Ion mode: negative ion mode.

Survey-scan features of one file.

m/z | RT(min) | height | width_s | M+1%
750.851 | 0.99 | 3.7e1 | 14 | -
490.815 | 1.00 | 6.2e1 | 7 | -
392.902 | 1.00 | 5.1e1 | 5 | -
449.826 | 1.00 | 4.2e1 | 12 | -
216.973 | 1.02 | 7.1e1 | 11 | -
396.773 | 1.02 | 4.9e1 | 5 | -
1063.020 | 1.02 | 4.6e1 | 8 | -
324.940 | 1.02 | 4.2e1 | 6 | -
408.778 | 1.04 | 7.4e1 | 6 | -
619.962 | 1.04 | 4.6e1 | 7 | -
561.909 | 1.04 | 4.0e1 | 10 | -
817.897 | 1.04 | 3.9e1 | 9 | -
406.775 | 1.05 | 1.2e2 | 14 | -
626.966 | 1.05 | 7.9e1 | 9 | -
753.846 | 1.05 | 6.2e1 | 17 | -
334.814 | 1.05 | 5.0e1 | 9 | -
407.773 | 1.05 | 4.1e1 | 8 | -
563.911 | 1.07 | 6.2e1 | 9 | -
248.935 | 1.07 | 5.3e1 | 17 | -
444.821 | 1.07 | 4.7e1 | 12 | -
403.773 | 1.09 | 1.4e2 | 14 | -
405.775 | 1.09 | 1.0e2 | 14 | -
401.775 | 1.09 | 9.2e1 | 16 | -
488.809 | 1.09 | 6.0e1 | 13 | -
448.826 | 1.09 | 5.5e1 | 12 | -
492.816 | 1.09 | 5.0e1 | 11 | -
463.920 | 1.09 | 4.2e1 | 10 | -
402.776 | 1.11 | 1.7e2 | 14 | -
399.776 | 1.11 | 7.9e1 | 14 | -
378.862 | 1.11 | 7.3e1 | 10 | -
398.771 | 1.11 | 7.0e1 | 10 | -
446.818 | 1.11 | 5.5e1 | 6 | -
324.943 | 1.11 | 5.4e1 | 5 | -
396.779 | 1.11 | 3.9e1 | 4 | -
404.775 | 1.12 | 1.7e2 | 13 | -
400.775 | 1.12 | 1.6e2 | 12 | -
322.947 | 1.12 | 1.2e2 | 7 | -
262.927 | 1.12 | 9.8e1 | 11 | -
398.778 | 1.12 | 7.5e1 | 14 | -
450.824 | 1.12 | 7.0e1 | 9 | 33
397.777 | 1.12 | 6.2e1 | 13 | -
380.863 | 1.12 | 5.6e1 | 12 | -
146.894 | 1.12 | 5.4e1 | 18 | -
490.806 | 1.14 | 6.6e1 | 9 | -
305.780 | 1.24 | 5.2e1 | 9 | -
303.778 | 1.24 | 4.5e1 | 12 | -
300.780 | 1.24 | 3.6e1 | 26 | -
304.777 | 1.26 | 6.1e1 | 11 | -
250.938 | 1.26 | 4.8e1 | 35 | -
424.015 | 1.28 | 4.6e2 | 4 | -
422.014 | 1.31 | 4.1e2 | 7 | -
337.068 | 1.33 | 6.0e1 | 5 | -
246.929 | 1.33 | 4.7e1 | 32 | -
248.935 | 1.34 | 5.1e1 | 18 | -
433.948 | 1.41 | 6.1e1 | 8 | -
307.781 | 1.43 | 4.6e1 | 22 | -
363.987 | 1.43 | 3.8e1 | 8 | -
354.983 | 1.43 | 3.7e1 | 8 | -
540.040 | 1.45 | 3.4e2 | 5 | -
306.068 | 1.45 | 2.3e2 | 6 | 14
361.989 | 1.45 | 1.0e2 | 5 | -
272.080 | 1.45 | 8.5e1 | 7 | -
799.016 | 1.45 | 7.6e1 | 8 | -
801.020 | 1.45 | 5.5e1 | 6 | -
489.867 | 1.45 | 4.9e1 | 7 | -
427.948 | 1.45 | 4.7e1 | 8 | -
432.945 | 1.45 | 4.6e1 | 4 | -
430.947 | 1.45 | 4.5e1 | 6 | -
417.911 | 1.45 | 4.3e1 | 7 | -
303.783 | 1.45 | 3.6e1 | 14 | -
122.965 | 1.48 | 8.9e1 | 34 | -
436.676 | 1.50 | 1.1e3 | 6 | -
559.907 | 1.50 | 1.8e2 | 7 | -
530.956 | 1.50 | 1.4e2 | 7 | -
534.953 | 1.50 | 7.1e1 | 4 | -
637.843 | 1.50 | 7.1e1 | 8 | -
627.841 | 1.50 | 5.5e1 | 9 | -
626.841 | 1.50 | 4.5e1 | 6 | -
437.041 | 1.51 | 2.4e3 | 5 | -
438.031 | 1.51 | 2.4e3 | 6 | 24
436.535 | 1.51 | 2.0e3 | 6 | -
436.360 | 1.51 | 1.1e3 | 5 | 14
928.990 | 1.51 | 1.0e3 | 6 | 31
1366.033 | 1.51 | 8.3e2 | 4 | 53
372.031 | 1.51 | 7.4e2 | 6 | 18
563.911 | 1.51 | 4.6e2 | 5 | 23
1370.030 | 1.51 | 3.5e2 | 4 | 49
561.910 | 1.51 | 3.4e2 | 7 | -
560.911 | 1.51 | 2.9e2 | 6 | -
932.983 | 1.51 | 2.8e2 | 6 | -
557.913 | 1.51 | 2.6e2 | 5 | -
562.909 | 1.51 | 2.4e2 | 4 | -
895.051 | 1.51 | 1.8e2 | 4 | -
921.991 | 1.51 | 1.6e2 | 4 | -
537.958 | 1.51 | 1.4e2 | 6 | -
925.980 | 1.51 | 1.3e2 | 3 | -
421.008 | 1.51 | 9.7e1 | 5 | -
913.031 | 1.51 | 9.2e1 | 5 | -
934.975 | 1.51 | 8.0e1 | 5 | -
897.045 | 1.51 | 7.7e1 | 4 | -
